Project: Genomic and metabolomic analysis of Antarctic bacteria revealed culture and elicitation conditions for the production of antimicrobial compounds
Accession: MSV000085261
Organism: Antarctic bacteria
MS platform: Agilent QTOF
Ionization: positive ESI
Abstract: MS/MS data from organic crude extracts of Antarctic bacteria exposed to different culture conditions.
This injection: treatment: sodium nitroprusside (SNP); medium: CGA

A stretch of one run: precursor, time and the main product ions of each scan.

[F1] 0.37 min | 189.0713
m_z <- c(189.072, 85.028, 60.080, 132.983, 76.019, 164.979, 148.035, 163.981, 131.030, 130.973, 97.965, 149.073, 175.032, 154.101, 162.956, 81.960, 159.050, 150.076)
height <- c(100, 14, 13, 11, 10, 8, 8, 8, 8, 8, 7, 7, 6, 5, 5, 4, 4, 4)

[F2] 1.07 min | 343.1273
m_z <- c(299.029, 105.109, 198.045, 300.042, 241.018)
height <- c(100, 45, 38, 35, 27)

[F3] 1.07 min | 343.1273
m_z <- c(299.032, 325.081, 237.007, 223.019, 299.083, 131.034, 256.971, 269.018, 283.055, 213.027, 328.076)
height <- c(100, 51, 40, 36, 28, 27, 23, 19, 13, 11, 4)

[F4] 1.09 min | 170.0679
m_z <- c(86.029, 69.027, 98.015, 59.032, 143.042, 142.035, 96.036, 70.034, 58.013, 152.018, 95.008, 126.005, 87.034, 124.037, 153.029, 112.998)
height <- c(100, 39, 17, 14, 13, 13, 12, 11, 11, 10, 9, 9, 8, 7, 6, 5)

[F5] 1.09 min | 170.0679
m_z <- c(68.020, 56.992, 86.028, 58.036, 125.033, 116.023, 89.005, 59.041, 101.004, 69.025, 90.014, 111.025, 81.017, 54.006, 79.026, 78.002, 84.011)
height <- c(100, 77, 31, 25, 14, 13, 12, 11, 10, 6, 6, 6, 5, 4, 4, 4, 3)

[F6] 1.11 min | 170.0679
m_z <- c(86.029, 126.096, 69.039, 114.056, 112.998, 143.038, 128.834, 73.011, 113.924, 153.030, 82.033, 140.957, 68.024, 98.066, 126.009, 142.040, 152.068, 145.009, 145.034)
height <- c(100, 55, 23, 16, 15, 15, 14, 14, 14, 13, 13, 10, 9, 7, 6, 5, 5, 4, 4)

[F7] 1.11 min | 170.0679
m_z <- c(68.020, 86.029, 116.024, 55.031, 152.013, 77.010, 59.041, 143.031, 82.036, 70.964, 66.008, 58.041, 145.860, 154.027, 65.010, 68.991, 115.025, 51.912, 91.023, 101.002, 131.023, 102.937)
height <- c(100, 96, 40, 29, 23, 21, 20, 20, 19, 19, 17, 14, 14, 11, 11, 9, 9, 7, 6, 6, 5, 4)

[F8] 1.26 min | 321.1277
m_z <- c(95.064, 175.961, 86.098, 130.033, 91.054, 207.095, 133.087, 54.982, 151.099, 110.011, 294.187, 303.139, 245.079, 220.109)
height <- c(100, 67, 48, 46, 38, 31, 30, 22, 17, 17, 15, 14, 9, 3)

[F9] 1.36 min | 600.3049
m_z <- c(70.037, 111.013, 572.290, 187.117, 100.043, 225.052, 217.093, 392.140, 470.147, 267.075, 86.027, 362.167, 100.019, 157.056, 367.110, 359.113, 238.064, 140.030, 238.161, 381.110, 300.078, 230.165)
height <- c(100, 48, 46, 39, 36, 28, 27, 25, 23, 22, 21, 20, 18, 17, 17, 15, 14, 14, 14, 13, 13, 13)

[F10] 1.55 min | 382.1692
m_z <- c(382.170, 86.093, 267.125, 269.073, 270.186, 326.118, 273.126, 175.128, 366.175, 99.077, 368.285, 297.183, 298.168, 192.095, 160.134, 117.035, 310.138, 166.084, 290.148, 255.108, 181.056, 315.083)
height <- c(100, 27, 11, 10, 9, 9, 9, 9, 9, 8, 8, 7, 6, 6, 6, 6, 5, 5, 4, 4, 4, 4)

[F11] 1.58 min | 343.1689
m_z <- c(343.171, 183.060, 239.116, 127.034, 183.093, 216.124, 270.971, 325.161, 269.142, 121.046, 236.155, 315.158, 216.047, 59.046, 270.010, 261.124, 156.011)
height <- c(100, 20, 10, 3, 3, 3, 3, 3, 3, 2, 2, 2, 2, 1, 1, 1, 1)

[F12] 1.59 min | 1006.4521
m_z <- c(1006.460, 963.783, 707.361, 993.322, 645.294, 808.137, 569.215, 1001.162, 647.167, 924.474)
height <- c(100, 4, 3, 3, 3, 2, 2, 1, 1, 1)

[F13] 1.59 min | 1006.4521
m_z <- c(1006.459, 571.299, 492.245, 619.205, 645.312, 1004.436, 889.425, 359.196, 991.437, 460.201, 728.391, 748.480, 300.111, 1001.709, 527.777, 862.287, 466.207, 474.222, 924.301, 570.208)
height <- c(100, 11, 9, 8, 7, 5, 5, 5, 5, 4, 4, 4, 4, 3, 3, 3, 3, 3, 2, 1)

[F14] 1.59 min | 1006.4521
m_z <- c(1006.453, 752.212, 879.229, 533.249, 144.075, 972.273, 556.258, 785.159, 140.068, 573.220, 870.383, 499.126, 542.188, 524.873, 525.219, 660.597, 990.310, 460.176, 527.268, 463.176, 570.230, 537.143)
height <- c(100, 20, 16, 15, 14, 14, 11, 10, 9, 9, 8, 8, 8, 7, 7, 7, 7, 6, 6, 6, 5, 5)

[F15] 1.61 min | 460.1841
m_z <- c(347.067, 348.070, 199.998, 301.057, 349.067, 442.132, 329.061, 311.041)
height <- c(100, 18, 8, 8, 6, 5, 4, 3)

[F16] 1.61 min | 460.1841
m_z <- c(199.996, 347.064, 348.073, 188.029, 151.033, 170.056, 301.062, 349.060, 142.026, 201.001, 340.162, 57.045, 93.999, 165.027, 286.059, 251.061, 230.105, 329.052)
height <- c(100, 51, 12, 11, 10, 9, 9, 8, 7, 7, 6, 6, 4, 4, 4, 4, 3, 3)

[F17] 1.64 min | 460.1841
m_z <- c(460.181, 347.090, 266.160, 230.131, 433.220, 72.075, 182.014, 86.092, 344.156, 443.229, 445.233)
height <- c(100, 7, 6, 6, 5, 4, 3, 3, 2, 2, 2)

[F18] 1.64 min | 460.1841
m_z <- c(460.179, 347.101, 348.101, 351.087, 87.073, 257.072, 230.079, 311.076, 159.022, 330.094, 380.253, 417.197, 275.109, 329.081, 375.193, 160.013, 313.104, 200.026, 342.949, 329.189, 237.138, 432.182)
height <- c(100, 36, 19, 13, 12, 12, 11, 10, 10, 9, 9, 8, 8, 7, 7, 7, 7, 6, 6, 5, 4, 4)

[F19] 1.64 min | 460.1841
m_z <- c(200.024, 201.033, 347.101, 198.099, 163.988, 173.022, 270.034, 188.068, 175.080, 250.155, 402.171, 417.176, 151.079, 120.075, 196.085, 292.186, 147.114, 348.112, 427.064)
height <- c(100, 73, 73, 65, 46, 43, 42, 39, 36, 35, 33, 30, 29, 22, 16, 15, 13, 12, 5)

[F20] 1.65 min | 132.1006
m_z <- c(86.091, 73.023, 105.063, 91.048, 87.093, 107.044, 107.078, 79.050, 118.035, 69.066, 116.045, 64.918, 60.075, 80.051, 59.067, 55.048, 89.012, 55.977, 58.032, 108.049, 74.026, 106.066)
height <- c(100, 59, 35, 27, 26, 23, 21, 19, 15, 15, 15, 14, 13, 13, 12, 12, 11, 10, 10, 9, 9, 8)

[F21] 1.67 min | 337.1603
m_z <- c(245.097, 115.025, 224.071, 246.107, 123.104, 220.089, 190.056, 248.103, 59.040, 279.100, 148.095, 282.862, 237.051, 121.088, 125.078)
height <- c(100, 96, 38, 26, 23, 21, 19, 16, 15, 14, 14, 8, 8, 8, 8)

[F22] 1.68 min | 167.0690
m_z <- c(121.052, 86.045, 57.024, 111.027, 93.056, 91.046, 59.062, 111.067, 84.066, 122.051, 97.013, 126.033, 152.050, 128.092, 150.061, 142.046, 93.079, 115.037, 86.086)
height <- c(100, 18, 13, 13, 12, 11, 10, 10, 10, 10, 9, 8, 8, 7, 7, 5, 5, 4, 3)

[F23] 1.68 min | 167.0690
m_z <- c(77.025, 78.032, 51.011, 53.027, 140.032, 115.037, 67.998, 55.003, 65.024, 93.055, 115.026, 63.009, 122.043, 96.032)
height <- c(100, 88, 83, 32, 31, 27, 27, 24, 23, 23, 20, 18, 8, 5)

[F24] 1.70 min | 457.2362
m_z <- c(457.236, 383.154, 265.170, 239.019, 258.172, 132.103, 347.090, 311.191, 196.087, 336.168, 347.142, 442.327, 140.061, 365.156, 429.284, 292.153, 197.922)
height <- c(100, 5, 4, 3, 3, 3, 2, 2, 2, 2, 2, 2, 1, 1, 1, 1, 1)

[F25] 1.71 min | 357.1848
m_z <- c(357.183, 197.069, 107.078, 211.092, 213.037, 239.119, 72.075, 137.015, 84.040, 162.023, 113.055, 133.051, 154.081, 109.020, 183.054, 282.202, 197.109, 253.141, 83.081, 232.104, 267.082, 161.037)
height <- c(100, 15, 14, 12, 11, 11, 10, 10, 10, 9, 9, 9, 8, 8, 8, 7, 7, 7, 7, 6, 6, 6)

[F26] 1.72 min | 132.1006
m_z <- c(132.098, 59.069, 73.025, 77.035, 58.061, 105.066, 60.077, 103.049, 91.050, 107.047, 78.038, 65.033, 51.020, 67.049, 93.065, 79.051, 76.023, 92.060, 89.012, 90.038, 86.092, 86.053)
height <- c(100, 83, 83, 52, 40, 39, 20, 18, 17, 13, 12, 11, 11, 10, 10, 10, 8, 6, 6, 6, 6, 5)

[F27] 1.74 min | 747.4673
m_z <- c(747.476, 461.300, 589.357, 702.448, 704.229, 585.257, 380.227, 390.232, 605.235, 229.153, 140.071, 573.374)
height <- c(100, 2, 1, 1, 1, 1, 1, 1, 1, 1, 1, 1)

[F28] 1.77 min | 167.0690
m_z <- c(121.049, 77.026, 122.059, 55.005, 59.059, 67.040, 65.022, 91.041, 93.058, 125.051, 69.022, 167.068, 126.047)
height <- c(100, 22, 10, 7, 7, 6, 5, 5, 4, 4, 4, 3, 3)

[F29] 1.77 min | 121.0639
m_z <- c(77.025, 91.041, 93.055, 79.040, 66.022, 55.005, 81.059, 95.989, 53.027, 78.029, 68.046, 82.053, 96.071, 92.892, 53.926, 95.073, 67.045)
height <- c(100, 91, 81, 24, 22, 22, 20, 19, 18, 16, 12, 12, 9, 7, 6, 4, 3)

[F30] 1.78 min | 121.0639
m_z <- c(77.026, 55.006, 91.039, 79.040, 55.045, 63.008, 78.028, 103.039, 53.025, 67.017, 56.035, 107.058, 94.048, 106.049, 57.019, 92.048, 69.054, 105.057, 51.010, 67.040, 83.048, 107.033)
height <- c(100, 30, 23, 20, 18, 16, 15, 11, 10, 9, 9, 8, 7, 7, 7, 7, 6, 4, 3, 3, 3, 3)

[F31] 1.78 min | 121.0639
m_z <- c(51.012, 67.018, 77.024, 55.005, 52.017, 65.025, 57.022, 53.025, 93.884, 66.997, 90.031)
height <- c(100, 40, 32, 32, 29, 23, 22, 14, 9, 6, 4)

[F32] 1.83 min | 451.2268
m_z <- c(395.143, 349.104, 348.841, 388.263, 248.118, 366.152, 434.147, 312.174, 396.150, 367.257, 197.112, 249.148)
height <- c(100, 34, 32, 29, 22, 21, 20, 19, 17, 15, 13, 13)

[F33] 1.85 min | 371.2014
m_z <- c(355.256, 245.209, 211.078, 135.053, 167.100, 357.187, 356.273, 254.150, 267.145)
height <- c(100, 93, 80, 74, 63, 41, 36, 27, 19)

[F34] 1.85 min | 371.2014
m_z <- c(211.079, 183.050, 355.270, 211.137, 256.075, 275.169, 213.154, 315.181, 154.070, 297.184, 356.247, 62.975, 97.024, 271.154, 267.140, 357.188, 184.061, 338.144, 319.237, 252.098, 183.087, 105.062)
height <- c(100, 91, 65, 64, 54, 53, 53, 47, 47, 47, 41, 36, 35, 34, 30, 28, 27, 24, 23, 18, 12, 12)

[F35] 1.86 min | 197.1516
m_z <- c(71.079, 197.151, 81.060, 109.058, 88.065, 57.062, 126.097, 82.064, 69.024, 151.132, 117.080, 182.083, 72.073, 109.092, 154.044, 156.990, 98.094, 97.092, 179.136, 97.058, 163.136)
height <- c(100, 93, 84, 79, 68, 66, 62, 57, 54, 51, 51, 46, 45, 41, 40, 39, 33, 27, 27, 21, 18)

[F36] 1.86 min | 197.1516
m_z <- c(71.077, 69.059, 97.055, 79.046, 81.059, 183.036, 109.091, 72.928, 123.064, 57.065, 156.983, 121.091, 130.063, 73.020, 67.045, 94.948, 154.029, 82.950)
height <- c(100, 50, 36, 27, 25, 25, 19, 16, 15, 14, 13, 11, 10, 8, 8, 5, 5, 4)

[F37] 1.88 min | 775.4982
m_z <- c(775.505, 329.120, 631.326, 660.304, 185.074, 770.818)
height <- c(100, 1, 1, 1, 1, 1)

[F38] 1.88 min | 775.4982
m_z <- c(775.508, 376.251, 394.232, 394.255, 633.334, 487.262, 600.375, 712.170, 634.832, 559.702)
height <- c(100, 2, 1, 1, 1, 1, 1, 1, 1, 1)

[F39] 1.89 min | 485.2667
m_z <- c(485.268, 451.329, 468.340, 157.109, 427.281, 450.315, 130.146, 276.147, 166.165, 369.096, 179.179, 355.178, 233.019, 425.114, 235.119, 305.176, 413.171, 394.152, 304.180, 436.051, 451.172, 121.016)
height <- c(100, 20, 17, 16, 11, 11, 10, 9, 7, 7, 6, 5, 5, 5, 4, 4, 4, 4, 3, 3, 1, 1)

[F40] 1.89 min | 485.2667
m_z <- c(485.267, 104.040, 103.034, 255.135, 60.049, 457.240, 233.103, 411.250, 371.797, 371.150, 185.089, 468.217, 293.001, 299.148, 269.129, 193.114, 191.086, 101.064, 298.151, 297.160, 266.176, 432.175)
height <- c(100, 21, 13, 12, 12, 12, 12, 11, 10, 9, 9, 9, 8, 8, 8, 7, 7, 7, 6, 6, 6, 6)

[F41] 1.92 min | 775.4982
m_z <- c(775.502, 576.306, 160.019, 767.125, 160.032, 344.169, 349.127, 761.848, 732.502, 732.213, 493.202, 648.278, 414.162, 547.255, 759.045)
height <- c(100, 4, 3, 2, 2, 2, 2, 1, 1, 1, 1, 1, 1, 1, 1)

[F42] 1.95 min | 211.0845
m_z <- c(211.082, 109.095, 147.079, 175.137, 107.080, 135.077, 131.077, 57.066, 110.103, 97.020, 169.122, 165.085, 97.095, 184.146, 58.061, 193.123, 83.080, 127.107, 163.011, 194.078, 111.037, 192.057)
height <- c(100, 12, 10, 9, 8, 8, 7, 7, 7, 6, 6, 6, 6, 5, 5, 5, 5, 4, 4, 3, 3, 3)

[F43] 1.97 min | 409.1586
m_z <- c(409.153, 71.073, 103.046, 133.051, 265.161, 302.225, 257.141, 315.850)
height <- c(100, 5, 3, 3, 2, 2, 2, 1)

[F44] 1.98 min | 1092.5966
m_z <- c(1092.610, 363.228, 1045.586)
height <- c(100, 2, 1)

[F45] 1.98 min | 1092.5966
m_z <- c(1092.610, 858.422, 1049.575, 652.664, 734.440, 1051.084, 719.437, 773.448, 549.313, 1048.574, 615.885)
height <- c(100, 2, 1, 1, 1, 1, 1, 1, 1, 1, 1)

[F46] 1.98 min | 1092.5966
m_z <- c(1092.612, 1049.574, 784.264, 1082.960, 896.565, 683.287, 851.525, 1048.584, 578.377, 584.639, 738.407, 1064.608, 503.274, 840.493, 522.328, 565.049, 763.404, 892.398, 619.406, 946.509, 1088.667, 598.245)
height <- c(100, 2, 2, 2, 2, 1, 1, 1, 1, 1, 1, 1, 1, 1, 1, 1, 1, 1, 1, 1, 1, 1)

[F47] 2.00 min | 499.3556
m_z <- c(454.352, 499.350, 121.097, 276.186, 120.047, 243.122, 453.351, 55.050, 339.130, 343.114, 370.223, 186.052, 351.284, 195.092, 479.052, 457.262, 141.091, 481.340, 275.186, 334.023, 321.119, 381.289)
height <- c(100, 79, 79, 64, 62, 57, 47, 41, 40, 39, 34, 34, 28, 26, 26, 24, 24, 22, 18, 16, 13, 11)

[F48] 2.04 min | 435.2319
m_z <- c(88.014, 95.043, 83.001, 113.009, 293.102, 273.104, 199.047, 137.014, 205.143, 318.158, 304.119, 317.155, 125.085, 165.108, 303.106)
height <- c(100, 96, 91, 74, 65, 51, 47, 46, 35, 34, 32, 31, 27, 24, 22)

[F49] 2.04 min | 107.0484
m_z <- c(79.046, 80.045, 91.047, 81.059, 69.061, 77.035, 105.059, 67.045, 82.068, 94.070, 74.009)
height <- c(100, 44, 43, 36, 31, 31, 21, 17, 12, 4, 4)

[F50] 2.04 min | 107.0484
m_z <- c(77.031, 91.046, 81.062, 105.059, 55.047, 65.029, 81.026, 53.032, 79.011, 67.046, 79.045, 56.050, 55.009)
height <- c(100, 32, 29, 24, 20, 20, 17, 16, 14, 13, 11, 9, 8)

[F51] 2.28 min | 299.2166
m_z <- c(299.219, 283.167, 159.038, 188.067)
height <- c(100, 7, 5, 3)

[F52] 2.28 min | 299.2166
m_z <- c(299.220, 157.103, 271.193, 85.042, 230.014, 197.030, 173.132, 281.179, 117.848)
height <- c(100, 32, 31, 21, 17, 7, 5, 5, 4)

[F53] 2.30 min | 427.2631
m_z <- c(167.103, 119.083, 191.092)
height <- c(100, 67, 40)

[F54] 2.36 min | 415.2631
m_z <- c(415.266, 119.085, 147.060, 133.062, 257.257, 185.094)
height <- c(100, 35, 7, 6, 2, 2)

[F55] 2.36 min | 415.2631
m_z <- c(415.264, 119.083, 120.090, 357.255, 259.161, 73.061, 59.047, 358.264, 337.212, 111.041, 399.360)
height <- c(100, 49, 14, 10, 4, 4, 3, 3, 2, 2, 2)

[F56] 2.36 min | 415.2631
m_z <- c(119.085, 53.038, 57.032, 415.260, 153.126, 102.051, 358.269, 107.089, 150.131, 179.071, 136.083, 121.092, 116.054)
height <- c(100, 23, 18, 16, 15, 14, 12, 12, 10, 5, 4, 4, 4)

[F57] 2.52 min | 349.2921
m_z <- c(195.115, 89.053, 133.079, 177.105, 71.080, 199.192, 57.062, 178.110, 196.117, 90.055, 85.091, 243.232, 73.059, 117.086, 107.058, 197.119, 134.087, 155.173, 72.028)
height <- c(100, 75, 40, 30, 23, 13, 13, 10, 8, 7, 6, 6, 5, 5, 5, 4, 3, 3, 3)

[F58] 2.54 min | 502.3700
m_z <- c(502.365, 485.336, 133.076, 486.342, 359.195, 57.060, 291.222, 228.120, 209.103, 71.078, 247.196, 87.035, 373.137, 163.108, 89.050, 121.054, 335.245, 360.200, 177.104, 279.156, 292.224, 85.089)
height <- c(100, 53, 21, 15, 10, 6, 5, 4, 4, 4, 4, 3, 3, 3, 3, 3, 3, 3, 3, 3, 3, 3)

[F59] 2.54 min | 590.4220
m_z <- c(177.100, 573.392, 291.224, 89.046, 133.079, 178.095, 574.424, 415.331)
height <- c(100, 92, 50, 32, 25, 22, 21, 5)

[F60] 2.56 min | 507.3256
m_z <- c(507.318, 82.992, 112.038, 142.049, 170.077, 113.044, 155.053, 381.179, 171.048, 156.060, 279.136, 421.211, 98.974, 381.254, 111.033, 96.859, 219.170, 141.041, 127.027, 184.059, 236.037)
height <- c(100, 21, 15, 12, 12, 11, 10, 10, 8, 8, 7, 7, 5, 4, 4, 4, 4, 3, 2, 2, 1)

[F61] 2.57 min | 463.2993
m_z <- c(463.295, 337.142, 111.028, 52.990, 83.002, 68.010, 186.078, 243.107, 175.143, 379.179, 98.027, 139.061, 171.049, 155.057, 67.006, 133.079, 436.329, 199.082, 144.006, 156.065, 377.181, 407.227)
height <- c(100, 25, 24, 23, 15, 13, 13, 13, 12, 11, 11, 11, 10, 10, 8, 7, 6, 6, 5, 4, 4, 4)

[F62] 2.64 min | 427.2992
m_z <- c(427.300, 271.150, 85.100, 69.031, 89.061, 133.088, 83.088, 281.159, 388.226, 163.012, 209.116, 121.065, 92.012, 139.071, 317.122, 395.333, 413.335, 165.094, 90.062, 99.037, 305.103)
height <- c(100, 39, 17, 11, 10, 9, 8, 7, 6, 4, 3, 3, 3, 2, 2, 2, 2, 2, 2, 2, 2)

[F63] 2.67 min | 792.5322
m_z <- c(549.488, 792.539, 550.490, 551.493, 146.082, 103.038)
height <- c(100, 43, 42, 8, 4, 3)
